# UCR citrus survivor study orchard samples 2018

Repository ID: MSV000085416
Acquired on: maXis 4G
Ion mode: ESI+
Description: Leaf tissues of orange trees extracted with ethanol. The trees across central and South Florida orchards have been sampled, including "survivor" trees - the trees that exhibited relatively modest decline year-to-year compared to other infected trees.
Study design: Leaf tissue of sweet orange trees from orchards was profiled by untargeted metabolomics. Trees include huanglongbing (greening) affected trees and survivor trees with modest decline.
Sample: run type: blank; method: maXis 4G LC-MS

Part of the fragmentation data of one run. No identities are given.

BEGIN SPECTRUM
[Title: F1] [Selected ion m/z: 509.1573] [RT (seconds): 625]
mass/charge	int
80.9490	12
242.8457	10
249.1483	9
251.0682	40
252.0681	21
257.1111	9
265.0814	22
270.0924	12
281.0319	10
281.0776	100
282.0916	20
299.0928	14
377.1698	10
390.2108	9
407.2905	13
468.1865	9
507.1737	10
507.2352	10
END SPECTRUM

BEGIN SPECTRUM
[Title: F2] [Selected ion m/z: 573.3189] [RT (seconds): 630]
mass/charge	int
81.0319	25
96.0581	15
123.0379	15
125.0567	56
183.0385	14
219.0582	18
243.1695	100
260.0877	15
281.0933	14
311.1158	16
312.2966	21
345.2422	58
349.1413	50
385.1196	15
389.0168	17
422.9710	14
535.9529	21
571.3183	14
END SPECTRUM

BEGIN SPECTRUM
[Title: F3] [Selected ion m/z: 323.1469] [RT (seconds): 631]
mass/charge	int
78.0364	17
116.0336	14
155.0876	24
169.0968	16
175.0406	14
181.0311	13
183.0855	22
212.8557	15
227.0780	21
236.0854	14
237.0930	15
239.0713	14
241.0559	22
261.8916	18
281.0781	74
299.0976	33
321.1753	15
323.1486	100
END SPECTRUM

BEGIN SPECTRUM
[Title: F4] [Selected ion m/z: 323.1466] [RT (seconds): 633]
mass/charge	int
115.0776	10
155.0836	20
161.0305	13
201.0560	15
211.0750	19
225.0937	12
229.0848	14
236.8339	11
239.0688	13
241.0554	21
255.0662	21
261.9056	21
271.1165	12
281.0786	16
285.0258	14
285.1116	16
321.1476	10
323.1483	100
END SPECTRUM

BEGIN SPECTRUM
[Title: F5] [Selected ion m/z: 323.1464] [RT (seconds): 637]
mass/charge	int
124.1285	21
145.0996	15
157.0647	14
163.0359	17
219.0570	15
223.0748	14
227.0636	19
236.8318	14
239.0712	58
241.0458	28
253.0860	14
280.1209	14
281.0825	100
282.0826	17
296.9967	24
297.1170	17
321.1413	23
323.1473	66
END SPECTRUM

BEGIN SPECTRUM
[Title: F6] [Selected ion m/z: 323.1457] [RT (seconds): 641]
mass/charge	int
95.0837	12
121.0617	11
144.0864	13
145.1012	11
170.0880	15
174.0397	12
185.0621	12
213.0533	16
229.1148	15
231.0650	13
239.0710	23
256.0679	18
275.0628	13
277.2574	14
281.0753	30
285.1140	13
311.1237	17
323.1474	100
END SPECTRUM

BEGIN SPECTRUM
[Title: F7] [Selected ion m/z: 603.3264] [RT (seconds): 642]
mass/charge	int
107.0818	14
125.0573	25
137.0573	19
161.1373	14
184.8910	20
228.0354	16
243.1730	12
256.1285	15
259.0974	16
275.0800	14
296.1249	16
337.1432	15
345.2400	100
349.1424	33
397.7824	13
531.7729	14
601.3714	15
601.5507	25
END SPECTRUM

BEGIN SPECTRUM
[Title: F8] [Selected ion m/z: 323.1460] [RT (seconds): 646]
mass/charge	int
139.0541	10
143.0475	9
153.0666	11
163.1509	11
169.0652	10
183.0760	9
203.0316	9
241.0513	16
243.8802	10
261.1452	9
261.8963	9
271.0973	13
281.0804	100
290.0826	9
297.1116	17
300.0801	9
321.1664	28
323.1441	64
END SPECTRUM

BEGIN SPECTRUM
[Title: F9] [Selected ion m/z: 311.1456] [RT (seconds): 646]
mass/charge	int
98.1062	38
107.9684	47
114.9610	36
137.0551	39
137.1380	43
171.0525	28
174.0510	44
177.1303	37
247.0966	33
257.0456	34
257.0885	49
258.0919	33
261.0146	36
269.0807	100
269.1140	39
275.0757	35
275.1697	44
291.1510	28
END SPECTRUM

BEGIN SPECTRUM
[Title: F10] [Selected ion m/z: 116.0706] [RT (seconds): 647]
mass/charge	int
92.9461	5
116.0714	100
END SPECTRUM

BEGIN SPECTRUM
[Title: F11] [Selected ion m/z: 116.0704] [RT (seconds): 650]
mass/charge	int
102.9471	3
116.0699	100
END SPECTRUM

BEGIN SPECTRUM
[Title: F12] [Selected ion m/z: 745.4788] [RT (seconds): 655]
mass/charge	int
109.1015	5
148.9992	48
167.0101	6
218.0335	6
289.1409	6
305.2682	5
306.2733	5
337.2794	5
377.2292	6
427.2603	6
432.2529	7
465.2666	7
467.2597	6
598.4886	6
603.1033	6
619.4720	13
743.4637	28
745.4833	100
END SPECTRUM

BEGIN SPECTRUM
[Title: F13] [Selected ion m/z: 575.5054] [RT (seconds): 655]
mass/charge	int
81.0340	15
82.0363	11
97.1023	21
109.1067	12
125.0573	17
137.1346	14
235.1691	14
243.1730	32
244.1754	12
253.1078	24
325.0146	11
333.2956	15
335.2005	13
345.2409	100
346.2498	17
349.1419	71
573.4865	37
573.5446	28
END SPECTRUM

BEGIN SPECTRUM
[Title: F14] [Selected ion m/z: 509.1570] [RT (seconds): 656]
mass/charge	int
80.9487	12
116.0832	17
117.0529	13
123.0408	12
221.1214	12
239.0002	12
251.0692	48
252.0709	19
265.0859	38
266.0871	13
267.1007	15
281.0366	12
281.0787	100
335.1951	12
369.2220	12
409.8503	12
506.3651	16
507.2055	14
END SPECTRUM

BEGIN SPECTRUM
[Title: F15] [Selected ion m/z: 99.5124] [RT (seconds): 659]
mass/charge	int
78.9982	14
88.0024	41
88.9980	10
93.0013	8
97.0094	100
98.0069	19
END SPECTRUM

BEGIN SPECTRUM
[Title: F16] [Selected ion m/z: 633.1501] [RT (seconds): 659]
mass/charge	int
175.0329	3
181.0870	4
222.2220	3
225.0369	4
250.2630	6
250.9721	5
264.3090	3
267.9971	4
269.1227	3
287.1477	3
299.0636	4
355.0714	3
389.3203	4
403.1895	3
417.0514	3
508.4729	3
560.1404	3
633.1517	100
END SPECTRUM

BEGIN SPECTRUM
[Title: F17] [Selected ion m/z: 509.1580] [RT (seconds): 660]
mass/charge	int
136.0470	12
142.9764	11
178.1700	16
251.0711	55
265.0802	39
267.0910	12
269.0852	22
281.0799	100
282.0828	17
283.1196	12
283.2632	20
283.2968	13
284.2767	12
299.0880	39
315.9845	15
369.1502	13
372.8882	11
394.9188	14
END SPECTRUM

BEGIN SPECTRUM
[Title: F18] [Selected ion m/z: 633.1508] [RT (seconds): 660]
mass/charge	int
223.0651	1
225.0664	1
227.0406	1
250.2530	1
282.0566	1
285.0088	1
298.0844	1
301.0559	1
355.0692	2
357.0756	2
371.1054	1
373.0944	3
374.0946	1
448.1225	1
490.4532	1
616.4521	1
631.4786	1
633.1506	100
END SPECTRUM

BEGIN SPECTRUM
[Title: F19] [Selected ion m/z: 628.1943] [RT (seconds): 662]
mass/charge	int
207.0312	40
223.0659	42
225.0454	26
267.0002	22
282.0500	15
285.0120	19
286.0195	11
297.0864	26
299.0623	20
355.0681	81
356.0660	29
357.0619	16
371.1010	100
372.0988	16
373.0972	23
429.0929	11
445.1226	22
446.1280	16
END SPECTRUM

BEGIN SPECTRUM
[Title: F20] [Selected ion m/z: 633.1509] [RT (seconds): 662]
mass/charge	int
160.1235	2
224.1099	3
237.1141	2
242.8804	2
250.2508	7
251.2537	6
265.0219	2
285.0131	2
286.9984	4
295.1534	3
323.0511	2
357.0633	2
487.3752	2
490.4736	4
508.4627	3
538.1635	3
621.5204	2
633.1518	100
END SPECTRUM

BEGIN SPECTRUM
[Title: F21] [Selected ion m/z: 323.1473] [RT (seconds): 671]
mass/charge	int
121.0662	11
177.1544	10
185.0577	22
196.0864	14
213.0450	10
217.0431	9
239.0694	18
241.0490	10
244.0652	11
253.0812	11
263.0955	12
271.0952	24
275.0112	11
281.0446	10
281.0837	38
282.0776	21
285.2664	13
323.1467	100
END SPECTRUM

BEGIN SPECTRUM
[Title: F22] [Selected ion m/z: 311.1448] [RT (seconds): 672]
mass/charge	int
82.9446	45
124.1195	49
137.0566	68
153.0891	45
177.0874	63
179.0676	46
181.0554	100
203.0351	55
215.0344	42
239.0697	42
242.8520	42
243.0798	91
251.0881	39
269.1093	38
285.1524	57
293.0883	46
309.1300	63
309.1772	51
END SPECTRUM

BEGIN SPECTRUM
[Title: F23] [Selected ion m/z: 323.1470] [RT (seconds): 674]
mass/charge	int
97.0660	10
184.8755	12
185.0577	27
192.8718	10
215.0689	8
226.0783	9
239.0649	22
243.0629	10
253.8999	11
254.0828	9
281.0772	32
282.0835	35
285.1176	11
318.6971	9
320.3122	8
321.1649	9
321.2515	9
323.1465	100
END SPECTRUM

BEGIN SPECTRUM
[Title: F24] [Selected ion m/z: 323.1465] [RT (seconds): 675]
mass/charge	int
79.0368	11
112.0827	12
115.0845	11
123.0418	11
193.0587	12
195.0771	27
213.0542	20
239.0651	12
241.0472	28
259.0982	11
281.0821	83
281.1227	17
283.1089	12
300.0908	13
311.1243	25
311.6965	16
321.1429	19
323.1461	100
END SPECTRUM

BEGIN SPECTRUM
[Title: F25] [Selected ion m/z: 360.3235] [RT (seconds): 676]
mass/charge	int
81.0701	9
93.0696	11
97.0647	15
131.0674	9
138.1368	15
143.0817	11
156.0720	7
182.0673	8
187.1087	8
215.1470	9
219.2131	16
229.1228	11
232.8787	10
242.0685	13
289.0125	8
330.8225	10
358.3423	7
360.3287	100
END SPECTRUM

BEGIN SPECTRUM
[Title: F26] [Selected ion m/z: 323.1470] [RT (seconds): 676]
mass/charge	int
81.0681	14
82.0733	14
140.0603	14
161.1328	15
203.9919	14
211.0793	14
213.0538	27
219.1571	14
227.0336	15
259.1010	21
265.1042	14
271.0922	24
281.0849	26
285.2781	18
288.1269	16
321.2164	16
321.3098	23
323.1462	100
END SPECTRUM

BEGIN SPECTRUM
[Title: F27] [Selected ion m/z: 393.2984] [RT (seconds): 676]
mass/charge	int
98.9818	11
121.0606	11
149.0213	77
175.7862	14
207.1025	11
209.0773	26
211.0193	11
222.9122	11
226.0453	11
259.0376	11
268.8127	12
286.0140	11
306.0195	11
329.1077	13
350.1443	12
362.1503	13
391.1978	19
393.2956	100
END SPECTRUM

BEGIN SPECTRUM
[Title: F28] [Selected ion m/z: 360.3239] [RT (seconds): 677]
mass/charge	int
80.9484	9
101.0608	12
112.8690	19
142.9864	7
155.1034	11
175.1142	12
184.8900	6
197.1352	8
235.1027	11
237.0270	12
244.0175	13
249.9787	10
288.0051	6
311.9881	9
315.1444	11
341.2418	9
358.3609	10
360.3237	100
END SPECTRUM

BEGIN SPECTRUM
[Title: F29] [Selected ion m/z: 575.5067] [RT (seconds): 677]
mass/charge	int
81.0299	17
125.0548	45
145.0901	14
163.1475	29
243.0193	18
243.1707	94
251.0704	28
265.1823	17
280.8515	16
306.1673	15
345.2402	77
346.2463	42
349.1382	100
350.1535	16
406.6582	15
446.1888	14
573.4755	21
575.5026	56
END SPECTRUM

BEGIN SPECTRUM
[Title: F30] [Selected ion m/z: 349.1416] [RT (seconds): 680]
mass/charge	int
83.0861	9
123.0436	8
141.0934	6
146.9571	5
176.0756	7
176.9565	6
227.0797	8
260.0992	4
266.1648	5
283.1090	5
287.1262	6
301.8912	7
303.1069	7
322.8273	6
347.1374	6
347.1768	7
347.2637	6
349.1438	100
END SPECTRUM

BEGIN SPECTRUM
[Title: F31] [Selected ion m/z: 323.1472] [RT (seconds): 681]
mass/charge	int
137.0574	16
169.0975	11
205.1321	16
211.0744	27
213.0567	16
239.0731	40
261.9051	14
265.1010	12
270.0985	14
271.0919	26
281.0759	48
282.0810	14
285.1202	11
299.0851	15
321.1387	11
321.2123	21
321.2510	12
323.1478	100
END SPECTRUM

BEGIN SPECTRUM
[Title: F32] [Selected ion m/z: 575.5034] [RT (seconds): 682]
mass/charge	int
80.9476	10
81.0318	9
125.0550	20
243.1728	46
244.1753	14
251.1259	7
266.8485	9
307.1622	7
325.1502	7
326.6631	9
345.2404	100
346.2437	15
349.1428	49
350.1431	10
553.6960	7
573.2950	14
573.4986	23
575.5048	34
END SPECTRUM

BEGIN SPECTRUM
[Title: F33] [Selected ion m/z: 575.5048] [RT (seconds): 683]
mass/charge	int
83.0860	13
119.0838	18
121.1039	18
125.0573	29
214.0474	18
219.1341	14
249.1017	14
261.1869	13
291.1138	16
311.1067	15
342.0178	16
345.2436	100
346.2390	30
349.1351	66
350.1474	13
475.1888	13
573.4881	58
575.5043	42
END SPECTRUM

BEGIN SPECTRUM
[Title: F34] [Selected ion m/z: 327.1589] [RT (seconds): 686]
mass/charge	int
173.0655	3
175.0475	4
183.0790	5
185.0692	6
211.0744	6
215.0723	3
239.0708	23
240.0763	4
241.0477	8
253.0892	4
255.0640	10
259.0984	7
270.0891	4
271.0985	31
285.1129	18
297.1143	19
311.1337	3
327.1611	100
END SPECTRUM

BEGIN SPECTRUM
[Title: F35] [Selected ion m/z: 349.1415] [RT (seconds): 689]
mass/charge	int
82.9437	6
96.9219	10
122.0320	7
125.0193	9
160.8835	9
199.0712	12
204.0821	8
208.0569	8
210.9705	5
212.0119	8
224.8724	6
233.1021	6
245.0711	12
276.0591	6
289.1469	9
305.0878	11
347.1959	10
349.1446	100
END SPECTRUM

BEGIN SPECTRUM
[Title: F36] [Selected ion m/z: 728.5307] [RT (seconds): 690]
mass/charge	int
109.1061	12
124.0478	13
133.1024	31
148.9967	26
165.1273	13
185.1385	14
235.0932	12
345.2508	17
384.2855	12
585.5438	13
599.4988	100
600.5076	64
601.5150	81
602.5321	45
603.5302	25
604.5430	18
725.5027	15
726.5038	20
END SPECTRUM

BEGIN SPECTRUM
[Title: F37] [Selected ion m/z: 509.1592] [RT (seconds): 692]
mass/charge	int
164.0822	12
177.0973	12
194.1507	11
251.0653	14
256.2623	11
262.1802	12
265.0842	19
267.0979	18
279.1260	13
281.0833	100
282.0824	15
282.8242	15
284.8112	12
312.1488	12
356.9813	11
367.1697	13
490.4346	15
507.3521	16
END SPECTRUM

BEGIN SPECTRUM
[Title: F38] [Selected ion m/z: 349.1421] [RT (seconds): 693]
mass/charge	int
123.0450	10
137.0860	6
139.0358	6
157.0908	6
163.0643	8
175.0366	8
218.9253	7
232.0863	5
245.0816	7
251.1411	8
259.0943	8
286.0083	6
303.2249	6
311.1440	8
333.0258	6
347.1466	14
347.2598	7
349.1438	100
END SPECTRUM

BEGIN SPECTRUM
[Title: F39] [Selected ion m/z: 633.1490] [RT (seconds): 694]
mass/charge	int
80.9471	17
124.0858	15
182.8869	19
184.8838	17
190.9662	19
266.1200	16
269.0955	18
270.1227	19
309.1752	20
327.1478	19
359.9857	21
362.1034	15
389.3312	17
395.1382	17
403.1906	29
514.8773	16
631.3201	19
633.1520	100
END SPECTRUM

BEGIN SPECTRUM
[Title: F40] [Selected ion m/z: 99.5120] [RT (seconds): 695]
mass/charge	int
78.9992	23
84.9478	15
88.0017	41
89.0503	21
97.0092	100
97.0276	19
98.0051	41
END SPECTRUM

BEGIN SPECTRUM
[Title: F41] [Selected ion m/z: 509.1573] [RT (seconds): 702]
mass/charge	int
85.0730	10
137.0585	9
181.0772	10
251.0688	51
265.0869	55
266.0928	15
267.1236	11
269.1281	12
278.3324	9
279.2343	11
281.0776	100
282.0789	12
282.2775	12
299.0909	25
315.1903	9
347.1242	9
507.2579	17
507.2887	19
END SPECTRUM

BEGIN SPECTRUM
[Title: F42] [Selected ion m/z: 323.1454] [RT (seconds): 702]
mass/charge	int
131.0325	15
139.1097	11
154.0750	12
179.1033	13
191.0389	12
203.1797	13
211.0718	18
213.0555	21
233.0802	11
239.0689	11
243.1031	11
259.1021	16
273.9939	12
281.0757	50
282.1110	11
311.1367	15
321.2084	21
323.1500	100
END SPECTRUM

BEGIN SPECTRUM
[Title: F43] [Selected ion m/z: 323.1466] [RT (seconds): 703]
mass/charge	int
99.0861	9
137.0560	9
169.0858	9
183.0820	8
213.0534	18
239.0670	13
241.0554	13
251.9038	11
281.0835	20
282.0879	8
284.9101	9
285.1062	12
288.0440	8
297.1169	10
311.1332	18
321.1558	34
321.2376	11
323.1468	100
END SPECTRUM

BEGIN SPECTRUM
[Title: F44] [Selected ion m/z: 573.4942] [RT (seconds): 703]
mass/charge	int
119.9563	8
123.0422	8
125.0575	17
159.0786	10
211.1093	8
219.1297	12
235.1347	14
243.1659	12
249.1618	11
269.0293	9
286.1427	9
322.2101	9
345.2413	41
349.1310	10
515.2604	15
571.2860	12
571.3391	8
573.4973	100
END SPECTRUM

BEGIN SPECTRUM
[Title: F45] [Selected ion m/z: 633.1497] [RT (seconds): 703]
mass/charge	int
137.1349	20
185.1355	15
237.1107	16
250.2522	30
265.1173	19
295.1922	19
297.9787	15
309.1785	16
311.1923	15
313.1636	17
373.1032	24
451.8159	16
464.7324	19
473.4216	16
487.3954	20
573.5015	20
631.5103	28
633.1519	100
END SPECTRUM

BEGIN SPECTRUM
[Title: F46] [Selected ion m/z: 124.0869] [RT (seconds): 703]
mass/charge	int
116.9732	18
124.0860	100
END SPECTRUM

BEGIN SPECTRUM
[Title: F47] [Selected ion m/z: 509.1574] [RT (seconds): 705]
mass/charge	int
122.0412	20
139.0756	17
167.0653	13
196.0051	13
207.1376	13
216.9393	13
217.1197	15
251.0677	43
252.0827	15
265.0884	45
267.0993	37
269.0800	14
279.1947	13
281.0812	100
282.0790	13
283.0923	14
299.0953	25
322.9857	15
END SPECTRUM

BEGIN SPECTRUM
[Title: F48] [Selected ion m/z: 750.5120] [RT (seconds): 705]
mass/charge	int
97.0983	20
149.0016	91
153.1269	25
210.9469	23
253.1130	21
314.2737	21
445.3683	20
575.5096	25
577.5177	37
599.4937	26
621.4888	26
623.4980	37
624.4782	21
625.5245	34
746.4988	26
747.4916	100
748.4955	56
750.5107	34
END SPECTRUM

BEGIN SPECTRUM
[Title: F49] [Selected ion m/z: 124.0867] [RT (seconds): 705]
mass/charge	int
92.9504	6
96.0502	8
115.9644	13
116.9701	18
124.0868	100
END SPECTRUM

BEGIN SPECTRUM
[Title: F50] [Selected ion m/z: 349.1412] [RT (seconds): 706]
mass/charge	int
87.0470	18
154.1320	9
176.0277	9
237.1042	9
240.9146	11
245.0907	9
249.1453	11
263.1252	9
272.9157	14
276.1258	10
279.8509	12
292.1197	13
292.1416	10
292.2247	9
310.8339	13
329.1391	10
347.1514	10
349.1411	100
END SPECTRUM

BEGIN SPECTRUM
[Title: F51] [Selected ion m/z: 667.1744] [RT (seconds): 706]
mass/charge	int
149.0423	28
167.0564	25
184.8888	19
235.1474	17
265.0219	17
265.0875	15
284.0304	17
286.0041	16
299.0635	46
341.0157	44
341.1635	19
349.1355	16
355.0663	27
359.0220	38
360.0266	22
429.0922	100
430.0890	88
563.0985	15
END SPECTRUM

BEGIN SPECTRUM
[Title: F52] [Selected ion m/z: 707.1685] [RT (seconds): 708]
mass/charge	int
207.0326	2
223.0635	1
224.0680	1
266.9980	1
281.0504	2
300.0703	1
355.0583	2
357.0632	1
372.0992	3
373.1018	4
374.0948	1
431.0877	2
446.1329	1
447.1192	2
577.5297	3
578.5200	4
579.5376	1
707.1691	100
END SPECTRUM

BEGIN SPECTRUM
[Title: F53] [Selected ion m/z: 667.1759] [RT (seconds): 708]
mass/charge	int
123.0426	19
149.0443	22
224.1394	19
239.0993	28
240.0984	20
247.0098	19
252.1784	19
341.0223	20
345.2551	49
355.0693	41
356.0690	19
359.0378	25
372.1093	22
429.0880	100
430.0891	23
540.4953	33
631.0172	19
665.5781	21
END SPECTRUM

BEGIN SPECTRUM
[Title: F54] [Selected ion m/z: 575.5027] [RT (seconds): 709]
mass/charge	int
107.0881	13
125.1318	9
137.0584	9
163.1504	11
243.1709	29
261.1829	13
265.0505	8
269.0735	9
293.1642	8
310.1214	8
346.2386	15
349.1450	20
404.7748	9
427.3936	8
511.8313	10
573.2972	9
573.4905	100
575.5005	26
END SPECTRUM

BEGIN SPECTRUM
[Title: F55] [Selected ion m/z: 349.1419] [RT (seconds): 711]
mass/charge	int
134.9633	5
176.9616	5
205.0818	4
214.0617	8
214.8468	5
227.0692	5
228.0733	5
246.0813	5
291.1225	5
291.1544	7
304.2325	3
323.1476	5
327.1724	4
333.1938	6
347.1242	4
347.1799	6
347.2560	5
349.1441	100
END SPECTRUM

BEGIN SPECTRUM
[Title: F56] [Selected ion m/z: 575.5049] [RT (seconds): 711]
mass/charge	int
81.0300	11
125.0527	9
149.0979	7
160.1180	8
162.9167	9
174.9350	8
190.9679	9
193.1195	8
243.1717	26
265.2465	8
271.0549	8
345.2389	65
349.1430	12
365.2126	8
573.2840	12
573.3939	11
573.4931	100
575.5073	45
END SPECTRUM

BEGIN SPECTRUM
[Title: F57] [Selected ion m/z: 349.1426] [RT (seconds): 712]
mass/charge	int
107.0839	7
119.0854	9
133.9864	12
165.0928	7
193.0906	11
196.9840	7
198.0541	14
200.0416	8
234.1278	8
235.0945	9
235.1291	11
251.1138	7
271.0862	7
291.1485	8
293.1452	8
347.1617	8
347.2652	13
349.1376	100
END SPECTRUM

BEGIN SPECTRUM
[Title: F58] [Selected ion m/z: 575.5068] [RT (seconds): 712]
mass/charge	int
90.9754	17
125.0562	23
163.1513	14
243.1709	22
256.9056	13
295.1238	13
313.2754	14
345.2005	16
345.2417	100
346.2436	37
347.2383	14
349.1432	43
350.1549	19
534.1500	13
573.2856	15
573.4055	26
573.4938	89
575.5121	84
END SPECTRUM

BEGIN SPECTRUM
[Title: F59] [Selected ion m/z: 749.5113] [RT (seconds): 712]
mass/charge	int
81.0730	18
109.1021	23
148.9990	100
161.1296	25
170.9790	19
179.1060	20
184.8866	20
471.2821	19
487.2879	22
575.4935	30
577.5099	19
602.5425	17
621.5045	19
623.4770	24
624.5036	21
745.4727	31
746.4839	19
747.4823	55
END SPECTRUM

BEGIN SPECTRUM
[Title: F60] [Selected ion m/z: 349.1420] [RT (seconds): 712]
mass/charge	int
126.9618	6
184.8951	7
186.2191	9
194.0912	7
232.9540	9
233.1190	6
245.0791	6
281.0789	7
287.1210	12
291.2291	11
293.1197	6
300.1441	7
303.8813	6
330.1389	7
347.1826	19
347.2357	13
347.2651	6
349.1440	100
END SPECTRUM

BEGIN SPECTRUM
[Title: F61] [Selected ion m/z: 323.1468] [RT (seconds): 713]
mass/charge	int
143.0812	25
176.0483	15
182.8967	16
212.0771	17
219.1738	15
227.0716	17
241.0522	30
255.0694	19
256.0725	15
261.9032	27
271.1075	22
275.1328	17
281.0843	25
282.0816	15
297.1101	20
311.1303	24
321.1475	27
323.1469	100
END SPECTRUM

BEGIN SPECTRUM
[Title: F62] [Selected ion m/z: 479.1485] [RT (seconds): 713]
mass/charge	int
122.0615	16
123.0402	20
151.0725	16
160.0339	14
162.8148	14
163.0106	18
216.0253	15
217.1247	14
225.1811	16
237.1046	14
251.0695	100
252.0703	18
277.1454	14
299.0628	14
307.1475	19
332.1975	16
476.3360	20
477.2498	16
END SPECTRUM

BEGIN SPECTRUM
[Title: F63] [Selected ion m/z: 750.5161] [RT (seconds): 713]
mass/charge	int
97.1000	12
148.9957	100
167.0101	15
184.8871	12
266.1029	14
306.0891	13
381.1956	11
465.2331	15
467.2563	11
520.4145	13
577.5308	21
620.4861	14
623.5048	12
624.4981	15
627.5370	19
747.5010	41
748.4890	34
750.5250	39
END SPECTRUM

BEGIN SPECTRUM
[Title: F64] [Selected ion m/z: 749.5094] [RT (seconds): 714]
mass/charge	int
97.0995	12
148.9988	61
167.0057	10
197.0803	12
211.0909	10
309.2990	12
467.2534	16
576.5099	12
577.5239	11
579.5302	11
589.4254	10
623.4913	12
623.5212	15
655.3870	10
745.4904	17
746.4799	76
747.4911	65
749.5135	100
END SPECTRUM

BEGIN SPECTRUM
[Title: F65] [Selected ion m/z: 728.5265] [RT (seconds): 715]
mass/charge	int
119.0869	15
121.1032	11
148.9983	18
149.1343	12
155.0091	10
181.1227	12
184.8978	8
259.1119	8
339.2916	17
577.5267	9
599.5012	27
600.5084	14
601.5148	100
602.5233	46
603.5288	42
604.5212	10
724.4954	10
725.5003	34
END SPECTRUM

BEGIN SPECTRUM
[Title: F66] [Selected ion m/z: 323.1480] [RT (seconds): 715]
mass/charge	int
96.0441	13
115.9669	13
184.0301	12
196.0895	12
199.0735	13
227.1061	13
231.0611	14
239.0670	16
243.0573	20
253.0825	26
254.0951	12
279.1120	14
280.1289	14
281.0777	22
285.1093	13
297.1161	14
312.1454	16
323.1464	100
END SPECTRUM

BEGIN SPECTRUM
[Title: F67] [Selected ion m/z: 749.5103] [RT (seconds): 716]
mass/charge	int
81.0688	19
96.0869	19
109.1030	30
148.9977	58
181.0857	18
184.8879	22
197.0779	16
444.2522	26
462.1265	22
465.2521	16
575.5002	18
576.5040	16
621.4878	19
623.4990	54
745.3994	19
746.4805	64
747.4980	100
749.5139	89
END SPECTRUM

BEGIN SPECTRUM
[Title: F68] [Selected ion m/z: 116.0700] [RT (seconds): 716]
mass/charge	int
92.9496	7
116.0708	100
END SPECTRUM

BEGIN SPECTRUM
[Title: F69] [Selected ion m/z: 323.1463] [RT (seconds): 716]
mass/charge	int
123.0459	17
126.0976	13
137.0590	11
153.1255	12
157.0647	11
177.0902	12
184.0869	12
219.1401	15
225.0953	23
257.0411	11
263.0898	12
269.0777	16
279.9099	17
281.0772	89
282.0819	17
285.1164	25
321.1597	17
323.1465	100
END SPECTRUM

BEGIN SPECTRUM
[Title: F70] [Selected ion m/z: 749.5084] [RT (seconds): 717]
mass/charge	int
136.1185	12
148.9984	71
167.0092	22
308.2993	14
412.1811	12
425.2101	12
467.2576	17
571.7827	16
576.5093	12
577.5259	16
578.5250	14
623.5166	12
625.5153	15
672.8228	12
745.5047	25
746.4765	53
747.4862	65
749.5068	100
END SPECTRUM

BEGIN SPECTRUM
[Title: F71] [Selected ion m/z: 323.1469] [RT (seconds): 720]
mass/charge	int
105.0661	11
168.0558	9
182.0747	9
189.0100	9
191.0677	8
195.0674	9
229.0484	8
241.0489	11
253.0511	9
258.9853	8
261.8944	30
271.0907	15
281.0735	22
284.2949	12
305.0210	9
307.1501	8
321.2425	17
323.1451	100
END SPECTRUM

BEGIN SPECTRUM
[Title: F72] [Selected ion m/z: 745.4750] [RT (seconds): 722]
mass/charge	int
81.0695	20
148.9983	54
170.9737	20
187.0434	21
251.1533	20
265.2666	22
275.9003	22
308.3000	46
329.1634	20
335.2575	22
339.2849	27
381.1878	20
468.2732	28
599.5075	39
601.5184	43
619.4627	31
619.5105	21
745.4716	100
END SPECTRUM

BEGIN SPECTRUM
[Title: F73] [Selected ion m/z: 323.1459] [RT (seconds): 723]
mass/charge	int
81.0708	10
146.0984	10
184.8908	14
197.0921	11
198.0656	12
213.0548	42
229.0528	13
239.0728	10
241.0593	9
261.1072	10
261.8912	13
281.0765	33
282.0848	20
285.0384	11
297.1087	10
299.0960	9
321.1371	14
323.1441	100
END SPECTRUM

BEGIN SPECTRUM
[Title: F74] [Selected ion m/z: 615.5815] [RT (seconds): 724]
mass/charge	int
104.0693	16
123.0381	13
130.9972	13
135.0779	14
184.8873	18
187.0240	13
241.0973	13
256.8779	13
293.2061	17
302.8270	13
357.1455	13
365.2022	14
373.1966	14
552.9452	16
569.3166	13
613.3859	20
613.4600	15
615.5850	100
END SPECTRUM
